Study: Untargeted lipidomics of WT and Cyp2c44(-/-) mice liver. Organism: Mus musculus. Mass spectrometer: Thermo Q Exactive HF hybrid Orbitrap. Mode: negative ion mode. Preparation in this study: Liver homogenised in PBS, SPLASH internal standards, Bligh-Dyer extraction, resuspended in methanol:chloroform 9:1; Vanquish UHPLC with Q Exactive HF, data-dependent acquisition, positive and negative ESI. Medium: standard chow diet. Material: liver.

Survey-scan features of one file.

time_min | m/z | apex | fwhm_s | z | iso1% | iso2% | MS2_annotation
9.30 | 717.713 | 6.5e6 | 5 | 1 | 52 | 15 |
9.30 | 710.631 | 4.9e6 | 5 | 1 | 46 | 11 | C43H84NO6-
9.30 | 756.592 | 1.2e6 | 6 | 1 | 46 | - |
9.32 | 678.604 | 4.3e7 | 5 | 1 | 48 | 11 | C42H80NO5-
9.32 | 684.615 | 5.2e6 | 6 | 1 | 47 | 11 | C41H82NO6-
9.32 | 842.675 | 3.8e6 | 5 | 1 | 50 | 16 | C48H92NO10-
9.32 | 640.589 | 3.2e6 | 3 | 1 | 43 | - | C39H78NO5-
9.32 | 758.605 | 1.6e6 | 3 | 1 | 49 | - |
9.34 | 652.589 | 4.7e7 | 5 | 1 | 45 | 11 |
9.34 | 885.708 | 1.9e6 | 5 | 1 | 58 | - | SM 44:2;O2, C49H97N2O6P [M+HCOO]-
9.34 | 731.729 | 1.8e6 | 5 | 1 | 50 | - |
9.34 | 642.560 | 1.2e6 | 5 | - | - | - |
9.38 | 859.692 | 1.4e8 | 5 | 1 | 53 | 16 |
9.38 | 799.665 | 1.6e6 | 5 | 1 | 46 | 15 | C46H92N2O6P-
9.40 | 1507.314 | 3.4e6 | 5 | 1 | 96 | 48 |
9.40 | 760.609 | 1.9e6 | 6 | 1 | 51 | 12 | C44H83NNaO7-
9.42 | 692.620 | 2.5e8 | 6 | 1 | 48 | 12 |
9.42 | 856.690 | 7.4e6 | 5 | 1 | 54 | 16 | C49H94NO10-
9.42 | 1314.227 | 4.4e6 | 3 | 1 | 98 | 50 |
9.42 | 682.592 | 2.7e6 | 5 | - | - | - |
9.42 | 1340.243 | 2.4e6 | 3 | 1 | 93 | 46 |
9.42 | 683.595 | 2.0e6 | 5 | - | - | - |
9.42 | 771.639 | 1.9e6 | 5 | 1 | 54 | 11 |
9.42 | 1481.299 | 1.8e6 | 5 | 1 | 92 | 54 |
9.42 | 698.630 | 1.8e6 | 5 | 1 | 55 | 13 | C42H84NO6-
9.42 | 646.611 | 1.6e6 | 6 | 1 | 47 | - |
9.44 | 666.605 | 3.3e8 | 4 | 1 | 46 | 11 | C41H80NO5-
9.44 | 656.577 | 2.8e6 | 4 | 1 | 47 | 33 |
9.44 | 789.771 | 2.7e6 | 4 | 1 | 61 | 18 |
9.44 | 620.596 | 2.0e6 | 4 | 1 | 40 | - |
9.44 | 734.592 | 1.6e6 | 4 | 1 | 43 | - | C42H81NNaO7-
9.46 | 1495.967 | 9.8e6 | 4 | 1 | 99 | 56 |
9.46 | 873.708 | 7.7e6 | 6 | 1 | 54 | 17 |
9.46 | 1445.951 | 7.0e6 | 4 | 1 | 90 | - |
9.47 | 759.761 | 5.9e6 | 6 | 1 | 51 | 18 |
9.47 | 696.642 | 1.6e6 | 5 | 1 | 18 | - |
9.49 | 1471.966 | 6.4e6 | 5 | 1 | 98 | - |
9.49 | 712.646 | 5.2e6 | 5 | 1 | 46 | 11 |
9.49 | 706.636 | 4.9e6 | 6 | 1 | 46 | 12 | C44H84NO5-
9.49 | 773.776 | 1.2e6 | 4 | 1 | 62 | - |
9.51 | 680.620 | 9.5e7 | 4 | 1 | 46 | 12 | C42H82NO5-
9.51 | 1421.952 | 6.1e6 | 5 | 1 | 91 | 42 |
9.53 | 1447.967 | 5.0e7 | 6 | 1 | 89 | - |
9.55 | 723.479 | 5.5e6 | 5 | 2 | 88 | - |
9.57 | 1473.980 | 6.1e6 | 6 | 1 | 94 | - |
9.59 | 694.636 | 1.8e8 | 5 | 1 | 48 | 12 | C43H84NO5-
9.59 | 682.637 | 1.7e6 | 3 | 1 | 49 | - |
9.59 | 648.625 | 1.2e6 | 5 | - | - | - |
9.61 | 801.808 | 3.8e6 | 5 | 1 | 59 | 20 |
9.63 | 1423.968 | 2.7e6 | 6 | 1 | 91 | - |
9.65 | 1449.982 | 4.0e7 | 6 | 1 | 88 | 42 |
9.65 | 1475.996 | 1.0e7 | 5 | 1 | 93 | 45 |
9.65 | 708.651 | 4.5e6 | 6 | 1 | 49 | 14 | C44H86NO5-
9.65 | 724.487 | 1.6e6 | 5 | 2 | 86 | - |
9.73 | 1453.001 | 9.7e6 | 5 | 1 | 48 | 16 |
9.73 | 1479.015 | 4.1e6 | 7 | 1 | 49 | 17 |
9.73 | 843.855 | 1.6e6 | 5 | 1 | 64 | 23 |
9.75 | 1425.984 | 2.7e6 | 5 | 1 | 87 | 42 |
12.21 | 248.961 | 2.5e6 | 7 | 1 | 5 | - |
12.21 | 316.949 | 2.4e6 | 7 | 1 | 6 | - |
12.21 | 384.936 | 1.5e6 | 7 | 1 | 7 | - |
